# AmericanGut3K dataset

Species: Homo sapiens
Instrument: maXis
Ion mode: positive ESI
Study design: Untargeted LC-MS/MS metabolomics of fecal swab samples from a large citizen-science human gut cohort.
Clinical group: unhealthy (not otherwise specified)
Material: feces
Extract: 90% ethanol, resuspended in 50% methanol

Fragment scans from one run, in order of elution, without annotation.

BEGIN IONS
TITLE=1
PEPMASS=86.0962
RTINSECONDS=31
86.0961 100
86.0585 6
END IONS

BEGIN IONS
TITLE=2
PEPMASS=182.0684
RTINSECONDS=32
136.0753 100
165.0551 79
123.0444 39
119.0493 20
147.0434 15
137.0753 5
91.0554 3
118.0657 3
95.0479 3
124.0528 2
141.9580 2
END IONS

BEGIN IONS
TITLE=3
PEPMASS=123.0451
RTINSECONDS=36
123.0432 100
95.0475 30
80.8880 4
END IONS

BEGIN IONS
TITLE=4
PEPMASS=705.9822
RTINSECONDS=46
644.0109 100
602.0179 27
645.0246 18
477.9885 12
652.8291 10
603.0566 10
433.8954 10
474.8669 9
636.9048 9
423.9112 8
455.8999 7
522.0213 7
86.0955 7
275.9732 6
380.0822 6
407.9503 6
643.9449 6
677.9986 6
393.9611 6
446.9145 6
631.4947 5
453.9872 5
602.9922 5
314.9593 5
431.8716 5
655.9656 5
END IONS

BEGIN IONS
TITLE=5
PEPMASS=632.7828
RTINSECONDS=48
360.9686 100
233.0551 28
361.9648 11
192.0551 10
366.9394 9
468.0304 9
187.0522 8
488.8788 8
219.0401 8
197.0372 8
559.9969 8
234.0531 7
320.9431 7
595.4789 7
475.9520 7
470.8526 6
632.7843 6
410.7957 6
188.0567 6
194.9888 6
615.7760 6
487.8763 5
614.7689 5
341.8290 5
148.0408 5
381.0280 5
430.7722 5
425.9510 4
END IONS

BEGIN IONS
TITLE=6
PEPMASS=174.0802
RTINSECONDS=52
174.0804 100
129.1109 48
100.1148 39
155.9771 33
131.9743 29
85.9653 28
172.1538 24
146.9439 22
144.9959 20
END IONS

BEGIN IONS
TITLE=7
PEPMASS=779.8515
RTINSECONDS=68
166.0845 100
120.0801 28
157.0477 22
167.0889 22
405.0822 14
158.0455 11
318.9505 9
121.0811 8
409.3995 8
622.0315 8
298.9639 7
634.8203 7
677.9202 7
590.8320 6
387.7611 6
583.0524 6
665.8088 6
159.0553 5
356.0604 5
393.6958 5
692.3093 5
711.7689 5
158.0936 5
270.9267 5
276.0046 5
636.7510 5
632.7343 5
690.3543 5
120.1378 5
361.9178 5
542.8521 5
638.6688 5
END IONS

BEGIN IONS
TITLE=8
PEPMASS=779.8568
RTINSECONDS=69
166.0874 100
120.0801 82
622.0376 15
413.9773 14
360.9690 12
167.0830 11
293.9160 10
339.8012 10
384.8491 9
662.6397 9
739.9726 9
268.9241 9
391.9783 9
712.9633 8
361.9696 8
700.7878 7
719.9902 7
286.9373 7
482.9014 7
168.0966 7
634.8104 6
721.7659 6
121.0798 6
314.9670 6
599.0768 6
636.9222 6
172.9465 5
568.9387 5
579.1385 5
END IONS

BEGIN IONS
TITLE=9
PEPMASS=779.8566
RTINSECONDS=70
166.0866 100
120.0798 48
167.0899 21
157.0882 12
159.1151 10
212.9247 10
233.0263 9
473.1369 9
439.4661 8
149.0528 7
336.9673 6
121.0884 6
163.9478 6
210.0523 6
568.0517 6
570.0267 6
212.9865 6
318.9783 6
578.1611 5
622.0309 5
631.1259 5
203.9912 5
485.0123 5
360.9701 5
226.0218 5
602.0202 4
737.9147 4
705.9860 4
779.8537 4
END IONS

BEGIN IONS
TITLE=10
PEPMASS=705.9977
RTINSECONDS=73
644.0100 100
645.0027 14
602.0168 13
209.8866 11
484.0748 11
542.8698 8
163.0076 8
622.0252 7
639.4689 7
677.9800 7
456.0005 7
567.0581 7
584.6574 7
227.1590 6
473.9954 6
643.7817 6
685.9767 6
401.8351 6
603.0177 6
605.0266 6
637.9890 6
659.9852 6
704.0073 6
84.9593 6
336.9557 6
686.1755 6
691.0048 6
322.0306 5
522.9863 5
573.1260 5
643.9149 5
240.0589 5
291.9356 5
308.8862 5
230.9539 5
END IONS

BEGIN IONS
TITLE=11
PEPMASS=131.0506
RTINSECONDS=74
103.0540 100
84.9592 66
131.0482 29
86.0940 7
80.9929 5
121.0299 5
END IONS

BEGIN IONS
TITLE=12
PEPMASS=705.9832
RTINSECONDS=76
644.0039 100
705.9836 50
645.0120 12
498.0092 11
540.1641 10
602.0123 9
603.4410 8
581.9946 7
586.3611 7
407.3668 6
604.0256 6
645.7641 6
131.9596 5
352.9371 5
509.4168 5
543.2079 5
164.9126 5
210.0529 5
269.9922 5
629.9588 5
230.1205 5
461.0511 5
643.0668 5
703.8820 5
360.8522 4
394.9062 4
395.9204 4
249.9078 4
455.9833 4
439.0042 4
440.8205 4
505.0311 4
328.9341 4
567.6368 4
582.0414 4
519.0644 4
END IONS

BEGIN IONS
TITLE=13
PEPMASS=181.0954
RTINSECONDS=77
181.0987 100
163.0902 33
141.9572 17
145.9327 10
165.0616 9
159.9661 7
113.9651 6
163.9395 6
135.0773 5
163.1318 5
113.9407 5
157.9762 5
84.9614 4
89.9368 4
164.0948 4
170.9780 4
139.9594 4
165.1478 3
END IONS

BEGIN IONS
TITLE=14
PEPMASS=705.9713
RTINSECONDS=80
644.0088 100
602.0115 14
372.8063 12
582.0189 10
519.9112 9
477.9915 8
480.0007 8
622.0433 8
354.9520 8
303.8493 7
252.9926 6
393.9590 6
491.8205 6
444.6811 6
645.0253 6
537.9943 6
583.0299 6
424.9213 5
639.9791 5
683.9982 5
END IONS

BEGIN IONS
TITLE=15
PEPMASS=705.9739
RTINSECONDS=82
644.0048 100
705.9799 30
602.0131 11
311.9431 10
645.0115 10
375.9529 9
643.8531 8
289.9500 7
582.0319 7
643.9219 7
645.9969 7
185.9785 7
603.7451 7
167.0194 6
365.9592 5
356.9110 5
394.9660 5
84.9097 4
573.9688 4
685.8931 4
232.9086 4
476.9785 4
621.9658 4
486.8018 4
636.7676 4
665.9720 4
678.0063 4
END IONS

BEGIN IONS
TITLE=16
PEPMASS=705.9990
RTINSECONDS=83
644.0119 100
622.0158 12
454.0208 10
602.0212 8
475.9897 7
645.0164 7
370.8936 6
84.9609 6
628.9986 6
261.9236 5
399.9326 5
247.0656 5
274.9330 5
538.0067 5
562.0011 5
135.0000 4
601.9689 4
582.0297 4
523.7532 4
397.9693 4
530.7084 4
270.9873 3
END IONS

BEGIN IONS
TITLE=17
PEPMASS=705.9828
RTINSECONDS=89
644.0085 100
602.0251 33
248.0008 12
582.0199 12
685.9882 11
645.0145 10
622.0338 9
82.9470 8
649.3607 7
563.0554 7
391.0273 6
478.7680 6
641.6244 6
457.1937 6
478.0505 6
665.9670 6
229.0839 6
474.8854 6
86.9607 6
395.0723 6
620.8289 6
645.9385 5
82.9364 5
246.9236 5
499.0184 4
597.9474 4
631.2238 4
351.9622 4
420.1379 4
511.9389 4
644.6187 4
END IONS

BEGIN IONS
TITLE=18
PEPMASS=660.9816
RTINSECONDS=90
489.7448 100
530.4001 100
342.0466 91
501.3640 91
307.9080 86
97.0255 69
613.0525 63
96.9214 60
609.1568 57
507.1418 54
400.9157 49
571.1113 46
END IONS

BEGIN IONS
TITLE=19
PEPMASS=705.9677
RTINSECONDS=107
644.0146 100
247.9342 18
212.9118 16
685.9990 14
331.9589 13
430.0155 13
583.0319 12
645.0148 12
645.0510 11
334.8713 11
371.9624 10
203.9615 10
555.9255 10
420.1783 9
602.0379 9
603.0427 9
573.9519 9
252.9324 8
392.0146 8
84.9107 7
605.0248 7
622.0463 7
274.9302 6
311.9377 6
659.9514 6
643.9489 6
350.0083 6
584.5783 6
END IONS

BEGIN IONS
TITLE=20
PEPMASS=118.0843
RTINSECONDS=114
118.0856 100
93.0109 7
100.0292 7
113.0365 6
END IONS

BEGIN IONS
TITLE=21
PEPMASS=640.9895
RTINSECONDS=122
582.0114 100
477.9870 50
428.9605 41
602.0057 41
415.9630 39
321.0040 36
228.9111 34
345.9642 34
559.4145 34
520.1563 33
622.0206 33
616.1823 31
180.0168 30
486.2578 30
508.5881 30
603.0273 29
430.0429 27
451.7968 27
499.0169 27
621.2347 27
288.9740 24
467.2217 23
518.0049 23
541.0114 23
549.8914 23
END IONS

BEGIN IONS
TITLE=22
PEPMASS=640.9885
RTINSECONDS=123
640.9955 100
602.0272 61
501.9207 51
373.9722 44
250.8822 38
371.9618 37
548.9321 34
554.5079 34
449.1750 32
521.0114 32
571.0397 32
622.0259 30
268.9920 29
393.0348 27
597.0673 27
501.9879 25
292.9866 24
340.0331 24
449.9264 23
539.7401 23
550.7375 23
289.9480 22
357.9190 22
460.9896 22
249.9055 21
309.0833 21
195.0276 20
262.8874 20
307.9520 20
637.9396 20
427.7819 19
452.9870 19
518.0027 17
522.0804 17
128.0697 16
317.9935 16
END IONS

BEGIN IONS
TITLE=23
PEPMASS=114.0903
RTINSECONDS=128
114.0894 100
86.0976 10
79.0555 5
END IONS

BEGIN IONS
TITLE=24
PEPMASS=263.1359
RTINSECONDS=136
261.1318 100
263.1346 42
120.0760 8
149.0603 6
182.0972 4
199.9717 4
220.9282 4
222.8978 4
102.0925 4
130.0863 4
131.0498 4
241.0286 4
146.0842 3
212.8570 3
213.9785 3
221.8979 3
217.1324 3
127.8758 3
END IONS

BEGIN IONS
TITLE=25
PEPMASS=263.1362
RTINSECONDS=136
261.1323 100
263.1346 30
231.9361 5
146.9487 3
135.1166 3
145.9445 3
239.0242 3
120.0810 2
246.1115 2
81.0713 2
158.1161 2
END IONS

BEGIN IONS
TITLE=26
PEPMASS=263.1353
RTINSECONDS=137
261.1306 100
263.1353 36
120.0816 5
159.0916 4
245.0955 3
164.0533 3
98.9837 3
86.0970 2
261.2008 2
132.1006 2
137.1338 2
END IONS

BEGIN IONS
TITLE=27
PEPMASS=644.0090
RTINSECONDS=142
644.0172 100
641.0131 24
641.5071 15
602.0232 11
554.3350 11
629.1033 9
593.1966 8
541.1381 7
495.0518 7
495.1306 7
303.1766 6
566.2482 6
603.0371 6
267.0145 6
362.4194 6
407.8885 6
458.2071 6
582.0262 6
475.9475 6
587.1166 6
611.2346 6
165.9396 5
222.9338 5
479.0601 5
494.4044 5
497.1225 5
596.7618 5
229.9282 5
550.9663 5
143.1217 5
259.0356 5
277.1150 5
458.9609 5
605.1345 5
313.1932 4
619.9564 4
END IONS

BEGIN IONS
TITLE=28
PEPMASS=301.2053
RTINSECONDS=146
283.1763 100
133.0858 26
89.0598 22
284.1774 16
177.1131 12
195.1178 5
265.1669 3
285.1751 2
END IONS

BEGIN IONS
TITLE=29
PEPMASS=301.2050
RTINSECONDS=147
283.1753 100
133.0855 24
89.0593 20
177.1117 13
284.1794 12
178.1165 3
239.1486 2
221.1401 2
END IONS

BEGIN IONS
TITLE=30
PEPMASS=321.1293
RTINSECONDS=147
319.1363 100
321.1324 26
261.1330 5
END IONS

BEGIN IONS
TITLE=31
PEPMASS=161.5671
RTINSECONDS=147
139.0524 100
126.0440 73
145.0164 49
148.0571 28
113.0357 25
128.0436 22
95.8601 15
86.9902 14
97.0609 12
97.9687 12
145.1032 11
148.0105 11
135.0481 10
125.0935 9
END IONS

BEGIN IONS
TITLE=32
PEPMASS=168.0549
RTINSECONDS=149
168.0528 100
148.0573 20
146.0468 14
84.9584 12
114.9682 11
117.0383 10
143.9962 10
163.0269 6
125.9902 6
149.9529 6
121.0757 5
141.9426 5
END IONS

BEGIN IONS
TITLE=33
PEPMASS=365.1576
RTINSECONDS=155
365.1580 100
363.1645 34
305.1548 4
202.0141 3
363.1122 3
255.0216 2
289.0752 2
183.0773 2
126.0807 2
233.0663 2
99.0804 2
174.9760 2
217.1181 2
359.2756 2
102.0526 1
120.0767 1
267.0531 1
325.0353 1
340.1278 1
346.1610 1
334.9933 1
225.0591 1
313.2224 1
127.1075 1
270.9869 1
313.1479 1
356.2217 1
279.9493 1
306.9620 1
323.1628 1
355.8503 1
261.1348 1
277.0844 1
325.2197 1
326.8030 1
163.0268 1
END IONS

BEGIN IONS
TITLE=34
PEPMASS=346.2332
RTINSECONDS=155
327.2005 100
133.0856 51
89.0591 41
328.2039 32
177.1124 15
344.2270 7
221.1397 5
239.1483 4
329.2040 4
134.0919 4
283.1743 4
178.1168 3
END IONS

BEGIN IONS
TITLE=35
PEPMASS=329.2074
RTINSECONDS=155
133.0851 100
89.0595 88
327.2009 85
177.1127 44
239.1499 9
90.0636 7
134.0908 6
283.1754 6
221.1399 5
178.1174 5
195.1223 4
284.1754 3
329.2077 3
107.0713 2
131.0713 2
END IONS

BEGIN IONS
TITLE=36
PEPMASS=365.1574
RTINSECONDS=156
363.1626 100
365.1563 23
305.1588 10
END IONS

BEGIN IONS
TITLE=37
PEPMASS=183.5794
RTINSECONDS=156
161.0636 100
159.9740 52
139.0524 27
141.9613 20
126.0458 15
83.0613 10
154.9812 9
180.8373 9
117.0369 8
180.0365 7
152.0611 7
164.0359 7
135.9721 6
139.0779 6
163.0210 6
124.0430 6
145.0097 5
181.0694 5
110.0685 5
141.9155 5
178.9781 5
101.0171 5
113.9621 5
118.9982 5
177.9766 5
125.0962 5
115.9697 4
181.0360 4
END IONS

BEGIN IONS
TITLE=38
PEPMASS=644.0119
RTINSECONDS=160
644.0115 100
640.9965 26
602.0217 25
641.4929 14
478.0013 13
432.3607 9
173.9397 7
431.2172 7
496.0650 7
624.9904 7
246.9789 7
260.0908 7
437.1226 6
449.1885 6
642.0157 6
389.1654 6
581.0729 6
406.9854 6
542.0019 6
565.2131 6
582.0178 6
608.0264 6
168.0025 6
391.0388 6
464.1978 6
479.2978 6
624.8389 6
641.2878 6
140.9962 5
399.2626 5
414.9578 5
641.3630 5
283.7904 5
394.9712 5
562.0137 5
386.9724 4
END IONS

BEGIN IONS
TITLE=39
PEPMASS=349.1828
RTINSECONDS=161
349.1819 100
247.0226 12
347.1311 12
317.8871 11
333.0303 11
257.9784 11
304.1417 11
237.9509 10
333.2606 10
270.1665 10
222.0567 9
234.1400 9
296.9337 9
206.9252 9
150.0154 8
120.0822 8
248.9833 8
339.8769 8
121.0816 7
245.9311 7
243.9418 7
304.0975 7
188.0684 6
230.0040 6
329.1384 6
291.1432 6
324.0838 6
201.0180 5
END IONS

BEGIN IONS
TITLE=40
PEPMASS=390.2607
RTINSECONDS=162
371.2281 100
133.0856 38
89.0594 34
372.2318 22
177.1125 17
388.2536 16
221.1393 5
373.2339 4
327.2012 4
283.1766 3
134.0887 3
178.1163 2
265.1678 2
END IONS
